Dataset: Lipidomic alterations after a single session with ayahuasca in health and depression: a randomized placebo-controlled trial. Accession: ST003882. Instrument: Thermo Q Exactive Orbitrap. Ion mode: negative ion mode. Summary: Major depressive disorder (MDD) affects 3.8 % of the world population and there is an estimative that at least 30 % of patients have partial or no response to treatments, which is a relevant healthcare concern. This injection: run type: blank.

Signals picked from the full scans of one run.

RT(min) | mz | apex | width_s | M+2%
7.42 | 325.3113 | 6.9e4 | 7 | -
7.43 | 221.9994 | 8.0e4 | 6 | -
7.44 | 282.9712 | 1.4e5 | 20 | -
7.44 | 531.2844 | 1.2e5 | 9 | -
7.44 | 313.2384 | 1.1e5 | 8 | -
7.44 | 111.0201 | 1.1e5 | 19 | -
7.44 | 417.5439 | 9.9e4 | 6 | -
7.44 | 400.3066 | 9.9e4 | 5 | -
7.44 | 213.0154 | 8.9e4 | 10 | -
7.44 | 407.2825 | 8.8e4 | 10 | -
7.44 | 375.1663 | 8.4e4 | 58 | -
7.44 | 243.1602 | 7.6e4 | 18 | -
7.44 | 153.0920 | 7.1e4 | 13 | -
7.44 | 211.0977 | 6.3e4 | 7 | -
7.44 | 136.0165 | 6.1e4 | 5 | -
7.46 | 513.3028 | 2.1e5 | 7 | 36
7.46 | 216.9164 | 1.1e5 | 16 | -
7.46 | 173.0455 | 9.2e4 | 41 | -
7.46 | 543.2300 | 7.4e4 | 13 | -
7.46 | 445.2428 | 7.2e4 | 15 | -
7.46 | 331.1765 | 6.8e4 | 13 | -
7.46 | 394.9814 | 6.4e4 | 10 | -
7.47 | 417.0971 | 1.7e5 | 7 | -
7.47 | 137.0245 | 9.6e4 | 35 | -
7.47 | 117.0557 | 9.0e4 | 31 | -
7.47 | 104.3321 | 6.7e4 | 7 | -
7.48 | 490.2500 | 2.9e5 | 10 | -
7.48 | 591.2795 | 2.7e5 | 7 | 52
7.48 | 510.3279 | 1.6e5 | 5 | -
7.48 | 417.5526 | 1.3e5 | 7 | -
7.48 | 283.1916 | 8.2e4 | 15 | -
7.48 | 216.9858 | 8.1e4 | 7 | -
7.48 | 185.0277 | 7.6e4 | 7 | -
7.48 | 497.3149 | 7.1e4 | 7 | -
7.48 | 371.1711 | 7.0e4 | 7 | -
7.49 | 375.2025 | 1.0e5 | 13 | -
7.49 | 418.9129 | 9.8e4 | 6 | -
7.49 | 301.1294 | 9.5e4 | 8 | -
7.49 | 229.0447 | 9.2e4 | 66 | -
7.49 | 127.9965 | 7.4e4 | 34 | -
7.49 | 659.5504 | 6.9e4 | 5 | -
7.49 | 131.0350 | 6.2e4 | 8 | -
7.49 | 128.0046 | 6.1e4 | 10 | -
7.51 | 136.8630 | 1.1e5 | 13 | -
7.51 | 470.2605 | 7.7e4 | 27 | -
7.51 | 280.2363 | 6.6e4 | 11 | -
7.52 | 141.0113 | 2.7e5 | 19 | -
7.52 | 125.9000 | 1.3e5 | 27 | -
7.52 | 298.2468 | 7.2e4 | 19 | -
7.52 | 113.0245 | 7.2e4 | 15 | -
7.52 | 291.0078 | 6.9e4 | 14 | -
7.52 | 141.0263 | 6.3e4 | 21 | -
7.53 | 259.1188 | 9.9e4 | 40 | -
7.53 | 163.0401 | 9.0e4 | 86 | -
7.53 | 301.1657 | 8.2e4 | 32 | -
7.53 | 165.0193 | 6.7e4 | 13 | -
7.54 | 216.9191 | 1.2e5 | 22 | -
7.54 | 407.2657 | 9.0e4 | 5 | -
7.56 | 190.8946 | 1.2e5 | 21 | -
7.56 | 290.9060 | 9.4e4 | 10 | -
7.56 | 344.9992 | 9.1e4 | 6 | -
7.57 | 289.9086 | 9.6e4 | 30 | -
7.57 | 433.9552 | 8.5e4 | 16 | -
7.57 | 142.9098 | 7.9e4 | 19 | -
7.57 | 339.3265 | 6.6e4 | 7 | -
7.57 | 163.0764 | 6.1e4 | 5 | -
7.59 | 149.0607 | 6.6e4 | 13 | -
7.60 | 146.9598 | 1.1e5 | 5 | -
7.60 | 465.3519 | 6.8e4 | 7 | -
7.60 | 333.1554 | 6.2e4 | 10 | -
7.62 | 146.9715 | 1.1e5 | 11 | -
7.62 | 218.9634 | 7.9e4 | 17 | -
7.62 | 259.1552 | 7.4e4 | 8 | -
7.62 | 457.9982 | 6.1e4 | 8 | -
7.63 | 301.0107 | 9.0e4 | 33 | -
7.63 | 394.9814 | 8.1e4 | 7 | -
7.63 | 171.0663 | 7.6e4 | 11 | -
7.63 | 223.7983 | 6.6e4 | 10 | -
7.63 | 230.0280 | 6.4e4 | 12 | -
7.65 | 336.8938 | 7.6e4 | 25 | -
7.67 | 165.0408 | 7.9e4 | 16 | -
7.67 | 216.9853 | 6.2e4 | 4 | -
7.68 | 221.9993 | 6.4e4 | 10 | -
7.69 | 139.0231 | 7.7e4 | 19 | -
7.69 | 271.1917 | 6.7e4 | 9 | -
7.69 | 192.1394 | 6.5e4 | 7 | -
7.70 | 355.9778 | 3.8e5 | 31 | -
7.70 | 231.0873 | 7.6e4 | 29 | -
7.72 | 372.8656 | 1.2e5 | 12 | -
7.72 | 356.9767 | 8.0e4 | 19 | -
7.73 | 123.0564 | 7.0e4 | 10 | -
7.73 | 178.1237 | 6.1e4 | 7 | -
7.74 | 140.9735 | 1.1e5 | 7 | -
7.74 | 319.0337 | 9.0e4 | 11 | -
7.74 | 188.9718 | 6.6e4 | 20 | -
7.75 | 234.9759 | 9.2e4 | 17 | -
7.75 | 127.0765 | 6.9e4 | 5 | -
7.77 | 469.8851 | 1.1e5 | 24 | -
7.77 | 365.8887 | 1.0e5 | 29 | -
7.77 | 406.9362 | 8.1e4 | 15 | -
7.77 | 508.8128 | 6.3e4 | 6 | -
7.78 | 376.8914 | 6.9e4 | 9 | -
7.78 | 396.8765 | 6.1e4 | 4 | -
7.79 | 216.9169 | 8.5e4 | 18 | -
7.79 | 254.9066 | 8.0e4 | 6 | -
7.79 | 225.1131 | 7.8e4 | 5 | -
7.80 | 396.9831 | 9.8e4 | 18 | -
7.80 | 403.1968 | 6.9e4 | 15 | -
7.80 | 371.1706 | 6.5e4 | 13 | -
7.80 | 255.1603 | 6.3e4 | 8 | -
7.81 | 396.1460 | 8.6e4 | 8 | -
7.81 | 245.1032 | 7.4e4 | 9 | -
7.81 | 226.1450 | 6.6e4 | 18 | -
7.83 | 435.8609 | 9.9e4 | 27 | -
7.83 | 141.0921 | 9.2e4 | 101 | -
7.83 | 333.1557 | 8.7e4 | 10 | -
7.83 | 183.0047 | 7.9e4 | 30 | -
7.83 | 172.1060 | 7.9e4 | 15 | -
7.83 | 641.3879 | 6.7e4 | 6 | -
7.83 | 363.2025 | 6.2e4 | 7 | -
7.83 | 299.1862 | 6.2e4 | 5 | -
7.84 | 375.8942 | 1.3e5 | 29 | -
7.84 | 572.8046 | 1.2e5 | 10 | -
7.84 | 424.8564 | 8.8e4 | 24 | -
7.84 | 145.0870 | 6.9e4 | 14 | -
7.84 | 271.1915 | 6.1e4 | 9 | -
7.85 | 233.9786 | 7.6e4 | 28 | -
7.85 | 410.1626 | 7.2e4 | 19 | -
7.86 | 129.0194 | 1.0e5 | 16 | -
7.86 | 357.1920 | 9.2e4 | 27 | -
7.86 | 316.9249 | 7.9e4 | 10 | -
7.86 | 217.0175 | 7.7e4 | 4 | -
7.86 | 285.1345 | 7.1e4 | 13 | -
7.88 | 248.0800 | 1.4e5 | 17 | -
7.88 | 299.1499 | 1.1e5 | 29 | -
7.88 | 118.0411 | 1.0e5 | 31 | -
7.88 | 345.1554 | 9.1e4 | 50 | -
7.88 | 116.0799 | 7.7e4 | 8 | -
7.88 | 257.2396 | 7.7e4 | 24 | -
7.88 | 313.2386 | 7.7e4 | 14 | -
7.89 | 569.2228 | 1.2e5 | 29 | -
7.89 | 356.9768 | 8.1e4 | 7 | -
7.89 | 550.8396 | 6.5e4 | 19 | -
7.90 | 301.1656 | 1.0e5 | 5 | -
7.90 | 149.0607 | 8.2e4 | 10 | -
7.90 | 407.1868 | 7.9e4 | 10 | -
7.90 | 459.2604 | 7.7e4 | 10 | -
7.90 | 568.2265 | 7.3e4 | 7 | -
7.91 | 563.2737 | 1.1e5 | 7 | -
7.91 | 142.0121 | 9.1e4 | 10 | -
7.91 | 461.2399 | 9.0e4 | 12 | -
7.91 | 111.0200 | 8.6e4 | 15 | -
7.91 | 352.9489 | 8.5e4 | 62 | -
7.91 | 269.0132 | 6.3e4 | 10 | -
7.93 | 625.2372 | 1.0e5 | 21 | -
7.93 | 494.8273 | 8.5e4 | 3 | -
7.93 | 225.1133 | 7.1e4 | 9 | -
7.93 | 471.2629 | 6.1e4 | 9 | -
7.95 | 375.2027 | 8.7e4 | 28 | -
7.96 | 259.1189 | 1.1e5 | 10 | -
7.96 | 139.0231 | 9.4e4 | 6 | -
7.96 | 131.0614 | 8.9e4 | 65 | -
7.98 | 298.2470 | 9.0e4 | 11 | -
7.99 | 255.1239 | 1.2e5 | 4 | -
7.99 | 122.0329 | 9.9e4 | 66 | -
7.99 | 161.0455 | 9.3e4 | 61 | -
8.00 | 624.2360 | 1.6e5 | 28 | -
8.00 | 213.0155 | 1.0e5 | 11 | -
8.00 | 314.8736 | 8.7e4 | 9 | -
8.00 | 661.5499 | 7.1e4 | 9 | -
8.00 | 556.8577 | 6.7e4 | 10 | -
8.00 | 397.3315 | 6.6e4 | 7 | -
8.01 | 467.2864 | 2.5e5 | 13 | -
8.01 | 276.9431 | 1.2e5 | 10 | -
8.01 | 246.9942 | 9.9e4 | 30 | -
8.01 | 283.1916 | 9.2e4 | 26 | -
8.01 | 229.1443 | 9.1e4 | 42 | -
8.01 | 383.2806 | 8.6e4 | 6 | -
8.03 | 264.9463 | 9.4e4 | 5 | -
8.03 | 341.1961 | 9.2e4 | 16 | -
8.03 | 154.0145 | 9.2e4 | 4 | -
8.03 | 445.2427 | 8.9e4 | 13 | -
8.03 | 301.1294 | 8.6e4 | 18 | -
8.03 | 472.2864 | 6.5e4 | 7 | -
8.04 | 465.0489 | 1.2e5 | 8 | -
8.04 | 512.8382 | 9.7e4 | 38 | -
8.04 | 327.2541 | 9.6e4 | 26 | -
8.04 | 270.8988 | 9.4e4 | 4 | -
8.05 | 568.2261 | 1.3e5 | 10 | -
8.05 | 599.2158 | 1.0e5 | 9 | -
8.05 | 361.1868 | 9.4e4 | 12 | -
8.05 | 365.0320 | 7.9e4 | 15 | -
8.06 | 209.0043 | 1.3e5 | 19 | -
8.06 | 490.8721 | 1.1e5 | 9 | -
8.06 | 140.9128 | 9.0e4 | 7 | -
8.06 | 178.1238 | 7.5e4 | 14 | -
8.08 | 687.5721 | 2.0e5 | 27 | -
8.08 | 275.0264 | 1.4e5 | 20 | -
8.08 | 387.2029 | 1.0e5 | 41 | -
8.08 | 100.9337 | 9.5e4 | 7 | -
